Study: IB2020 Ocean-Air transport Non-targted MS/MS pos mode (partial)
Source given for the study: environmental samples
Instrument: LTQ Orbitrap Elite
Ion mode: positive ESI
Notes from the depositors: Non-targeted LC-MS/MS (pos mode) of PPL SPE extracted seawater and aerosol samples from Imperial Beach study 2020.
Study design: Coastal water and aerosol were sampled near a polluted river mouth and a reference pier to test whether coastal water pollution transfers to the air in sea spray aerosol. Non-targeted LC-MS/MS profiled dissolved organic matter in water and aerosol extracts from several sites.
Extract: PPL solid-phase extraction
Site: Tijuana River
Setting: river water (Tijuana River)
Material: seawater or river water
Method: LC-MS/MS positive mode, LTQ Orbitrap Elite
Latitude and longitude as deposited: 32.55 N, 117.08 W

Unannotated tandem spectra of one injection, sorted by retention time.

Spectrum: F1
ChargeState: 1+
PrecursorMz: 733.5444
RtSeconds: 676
peak_mz: [733.541, 733.656]
intensity: [100, 3]

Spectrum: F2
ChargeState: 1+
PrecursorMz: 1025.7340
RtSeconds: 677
peak_mz: [663.554, 1025.728]
intensity: [1, 100]

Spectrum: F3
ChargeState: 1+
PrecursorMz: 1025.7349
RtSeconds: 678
peak_mz: [1025.729, 1025.909, 1025.997]
intensity: [100, 5, 4]

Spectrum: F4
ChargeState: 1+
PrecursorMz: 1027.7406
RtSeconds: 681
peak_mz: [1025.728, 1025.995, 1027.734]
intensity: [100, 3, 55]

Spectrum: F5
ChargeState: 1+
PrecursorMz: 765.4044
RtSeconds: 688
peak_mz: [83.973, 85.035, 101.964, 109.860, 121.036, 166.046, 218.999, 315.695, 337.946, 415.153, 442.117, 494.168, 571.950, 626.974, 645.443, 676.470, 699.203, 765.403]
intensity: [1, 1, 1, 1, 1, 1, 1, 1, 1, 1, 1, 1, 1, 1, 2, 1, 1, 100]

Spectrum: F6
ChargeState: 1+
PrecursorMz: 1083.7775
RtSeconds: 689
peak_mz: [54.989, 105.865, 121.994, 125.877, 152.023, 183.120, 235.825, 401.383, 452.346, 458.703, 463.193, 545.814, 827.031, 881.117, 1066.195, 1083.769]
intensity: [1, 1, 1, 1, 1, 1, 1, 1, 1, 1, 1, 1, 1, 1, 1, 100]

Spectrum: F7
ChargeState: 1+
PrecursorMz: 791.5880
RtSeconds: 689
peak_mz: [80.878, 105.953, 170.151, 541.738, 724.503, 791.582]
intensity: [1, 1, 1, 1, 1, 100]

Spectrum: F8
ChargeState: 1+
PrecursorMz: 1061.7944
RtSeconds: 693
peak_mz: [50.975, 180.927, 182.839, 190.092, 263.986, 433.899, 481.399, 509.804, 605.299, 680.827, 703.715]
intensity: [84, 79, 100, 83, 89, 82, 96, 93, 93, 95, 91]

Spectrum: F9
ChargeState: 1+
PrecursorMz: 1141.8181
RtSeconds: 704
peak_mz: [67.085, 87.038, 123.099, 130.912, 212.038, 323.085, 368.208, 376.813, 395.799, 402.201, 434.285, 437.272, 448.810, 481.896, 491.931, 857.618, 978.049, 1141.810]
intensity: [1, 1, 1, 1, 1, 1, 1, 1, 1, 1, 1, 1, 1, 1, 1, 1, 1, 100]

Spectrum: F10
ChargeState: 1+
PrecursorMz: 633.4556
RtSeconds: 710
peak_mz: [632.448, 633.453]
intensity: [3, 100]

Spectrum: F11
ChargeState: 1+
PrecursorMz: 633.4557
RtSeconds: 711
peak_mz: [632.446, 633.452, 633.583]
intensity: [4, 100, 3]

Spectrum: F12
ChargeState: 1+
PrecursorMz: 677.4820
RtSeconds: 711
peak_mz: [676.475, 677.478]
intensity: [3, 100]

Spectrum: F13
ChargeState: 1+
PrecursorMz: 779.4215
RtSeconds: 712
peak_mz: [57.975, 133.869, 136.952, 152.022, 174.023, 204.153, 214.931, 226.833, 250.034, 253.913, 305.801, 357.324, 659.462, 716.279, 779.418]
intensity: [1, 1, 1, 1, 1, 1, 1, 1, 1, 1, 1, 1, 1, 1, 100]

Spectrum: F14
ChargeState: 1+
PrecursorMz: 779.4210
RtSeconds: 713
peak_mz: [52.003, 67.948, 75.947, 95.129, 105.076, 213.189, 224.765, 274.807, 284.980, 297.991, 464.073, 623.031, 658.748, 659.456, 721.512, 749.573, 779.418]
intensity: [1, 1, 1, 1, 1, 1, 1, 1, 1, 1, 1, 1, 1, 3, 2, 1, 100]

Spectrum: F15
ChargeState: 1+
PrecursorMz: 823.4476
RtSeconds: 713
peak_mz: [70.087, 71.989, 143.089, 160.076, 171.990, 347.806, 400.870, 473.452, 479.467, 486.887, 488.126, 574.041, 619.607, 623.589, 707.698, 736.221, 756.470, 803.460]
intensity: [89, 91, 84, 79, 78, 84, 81, 87, 88, 81, 90, 81, 86, 82, 92, 81, 92, 100]

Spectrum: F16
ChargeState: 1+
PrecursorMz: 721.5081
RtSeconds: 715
peak_mz: [311.294, 721.504]
intensity: [1, 100]

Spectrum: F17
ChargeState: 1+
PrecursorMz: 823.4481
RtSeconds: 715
peak_mz: [62.893, 74.906, 136.974, 210.801, 283.263, 287.768, 296.031, 305.064, 311.291, 360.331, 464.789, 505.451, 626.831, 703.489, 823.443]
intensity: [1, 1, 1, 1, 2, 1, 1, 1, 1, 1, 1, 1, 1, 2, 100]

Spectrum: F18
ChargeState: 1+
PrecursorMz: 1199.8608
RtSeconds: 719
peak_mz: [74.056, 94.948, 156.115, 176.115, 222.937, 227.803, 230.781, 280.801, 297.107, 328.863, 423.916, 579.013, 605.617, 641.584, 754.206, 830.246, 853.041, 856.476]
intensity: [82, 83, 86, 91, 88, 84, 97, 82, 83, 90, 100, 96, 86, 94, 100, 100, 81, 91]

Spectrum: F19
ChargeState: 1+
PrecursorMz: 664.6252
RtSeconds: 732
peak_mz: [309.278, 311.293]
intensity: [92, 100]

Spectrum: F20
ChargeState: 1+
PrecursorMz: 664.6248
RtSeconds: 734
peak_mz: [309.278, 311.293]
intensity: [92, 100]

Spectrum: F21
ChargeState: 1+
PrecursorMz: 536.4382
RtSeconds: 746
peak_mz: [56.070, 62.022, 77.882, 83.081, 133.052, 139.938, 144.987, 253.042, 266.093, 397.291, 437.859, 457.770, 536.438]
intensity: [3, 3, 3, 3, 4, 4, 3, 4, 3, 4, 3, 4, 100]

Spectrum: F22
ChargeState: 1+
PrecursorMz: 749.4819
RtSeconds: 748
peak_mz: [87.972, 92.108, 134.819, 221.857, 254.774, 262.936, 291.972, 311.294, 370.175, 377.183, 420.121, 441.978, 465.293, 480.705, 549.331, 609.271, 654.579, 727.616]
intensity: [44, 43, 46, 50, 46, 48, 42, 44, 43, 43, 56, 46, 47, 46, 100, 46, 44, 44]

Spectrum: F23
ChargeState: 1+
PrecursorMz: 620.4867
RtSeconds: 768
peak_mz: [55.928, 60.042, 116.884, 216.945, 305.309, 306.268, 315.010, 334.235, 348.250, 349.253, 362.265, 363.267, 448.065, 494.495, 503.083, 524.369, 607.009, 620.492]
intensity: [1, 1, 1, 1, 1, 1, 1, 7, 16, 2, 48, 5, 2, 1, 1, 1, 1, 100]

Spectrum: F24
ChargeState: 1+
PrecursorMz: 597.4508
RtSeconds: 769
peak_mz: [339.250, 340.253, 341.265, 342.268, 343.271, 597.448]
intensity: [10, 4, 41, 18, 1, 100]

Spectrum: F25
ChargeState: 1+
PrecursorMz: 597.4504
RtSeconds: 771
peak_mz: [283.263, 339.250, 340.254, 341.265, 342.269, 369.259, 597.449]
intensity: [1, 6, 1, 25, 5, 1, 100]

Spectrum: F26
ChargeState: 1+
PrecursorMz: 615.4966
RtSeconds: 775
peak_mz: [317.244, 321.239, 322.242, 615.498]
intensity: [4, 100, 20, 57]

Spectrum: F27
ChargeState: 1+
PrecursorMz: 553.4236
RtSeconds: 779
peak_mz: [295.223, 296.227, 297.184, 297.239, 298.242, 551.627, 553.421]
intensity: [6, 1, 2, 16, 3, 1, 100]

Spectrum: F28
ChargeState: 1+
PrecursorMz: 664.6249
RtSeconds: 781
peak_mz: [309.277, 311.293, 664.615]
intensity: [88, 100, 5]

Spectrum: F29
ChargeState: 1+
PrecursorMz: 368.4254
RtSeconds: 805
peak_mz: [324.325, 368.424]
intensity: [1, 100]

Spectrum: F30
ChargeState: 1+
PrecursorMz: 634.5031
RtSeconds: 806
peak_mz: [348.250, 349.253, 362.265, 363.268, 376.281, 634.500]
intensity: [55, 12, 34, 9, 1, 100]

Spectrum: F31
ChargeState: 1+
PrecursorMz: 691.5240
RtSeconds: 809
peak_mz: [431.289, 435.280, 449.297, 450.300, 673.505, 691.520]
intensity: [2, 6, 57, 8, 3, 100]

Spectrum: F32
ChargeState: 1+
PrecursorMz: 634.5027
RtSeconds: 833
peak_mz: [283.262, 297.240, 309.278, 362.265, 374.265, 392.276, 393.279, 616.486, 617.489, 634.499]
intensity: [2, 1, 2, 2, 1, 41, 15, 2, 2, 100]

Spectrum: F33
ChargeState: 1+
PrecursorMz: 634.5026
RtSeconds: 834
peak_mz: [283.263, 297.239, 339.250, 362.265, 374.265, 392.276, 393.279, 616.487, 617.496, 634.499]
intensity: [1, 1, 1, 2, 2, 35, 8, 3, 1, 100]

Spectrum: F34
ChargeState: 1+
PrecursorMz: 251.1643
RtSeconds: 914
peak_mz: [95.085, 109.101, 149.096, 159.116, 173.132, 177.090, 177.127, 191.106, 191.142, 195.101, 205.121, 205.158, 209.116, 219.137, 233.116, 233.153, 233.189, 251.161]
intensity: [7, 7, 8, 7, 8, 10, 14, 12, 11, 28, 13, 9, 8, 16, 11, 19, 7, 100]
